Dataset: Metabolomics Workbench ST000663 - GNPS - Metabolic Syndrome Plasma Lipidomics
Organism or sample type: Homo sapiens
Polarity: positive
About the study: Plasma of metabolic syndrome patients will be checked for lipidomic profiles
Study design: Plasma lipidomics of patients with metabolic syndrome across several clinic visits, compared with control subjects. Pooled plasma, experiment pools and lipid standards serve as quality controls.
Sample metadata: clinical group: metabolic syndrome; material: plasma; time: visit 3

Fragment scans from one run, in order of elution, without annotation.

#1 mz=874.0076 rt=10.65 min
574.4833:18 574.5854:51 575.4961:47 576.5010:100 599.4967:26 600.5023:48 602.5172:46 786.6176:47 856.7320:26 856.8311:17

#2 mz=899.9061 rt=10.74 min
565.5286:53 577.5113:25 577.5273:24 578.5151:55 591.5247:51 600.5046:100 601.5224:31 602.4976:44 882.7481:39 882.7659:33

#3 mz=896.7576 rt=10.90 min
575.5107:15 577.5159:98 579.5386:82 599.4925:18 599.5139:14 601.5223:8 605.5494:100 607.5649:13 609.5732:13 879.7390:11

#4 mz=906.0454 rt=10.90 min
577.5189:7 578.5229:13 603.5337:58 604.5372:81 605.5485:73 606.5512:100 607.5673:8 608.5682:16 632.5681:18 888.8088:10

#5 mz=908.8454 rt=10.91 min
578.5224:6 603.5336:12 604.5398:17 605.5452:20 606.5500:31 607.5567:19 608.5598:16 609.5675:13 632.5688:5 908.8466:100

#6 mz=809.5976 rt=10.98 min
184.0811:6 287.2722:6 321.2094:11 369.3523:60 381.2298:20 749.5747:100 749.6185:7 767.5730:23 767.6097:7 809.6000:21

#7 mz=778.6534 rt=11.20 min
221.0443:16 237.0379:12 473.3412:13 479.2790:20 491.3481:24 725.6105:33 743.6079:100 743.6682:11 761.6194:17 778.6630:64

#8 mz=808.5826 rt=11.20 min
124.9983:1 184.0723:14 808.5779:100

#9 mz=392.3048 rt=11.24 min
57.0726:3 71.0876:2 114.1386:2 149.0231:100 150.0272:54 167.0332:15 168.0397:4 271.9463:3 279.1643:3 280.1646:7

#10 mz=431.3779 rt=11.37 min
88.1129:9 166.1004:8 431.3792:100

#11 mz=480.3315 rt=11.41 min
88.1125:100 89.1154:33 102.1262:5 225.0365:7 266.9933:4 281.0618:8 372.9685:9 445.3639:5 463.1144:3 480.3299:42

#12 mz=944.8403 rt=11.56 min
369.3499:19 575.4953:13 601.5156:12 623.5717:36 645.6151:100 647.6278:72 671.5728:50 671.6298:57 673.6477:23 927.8697:30
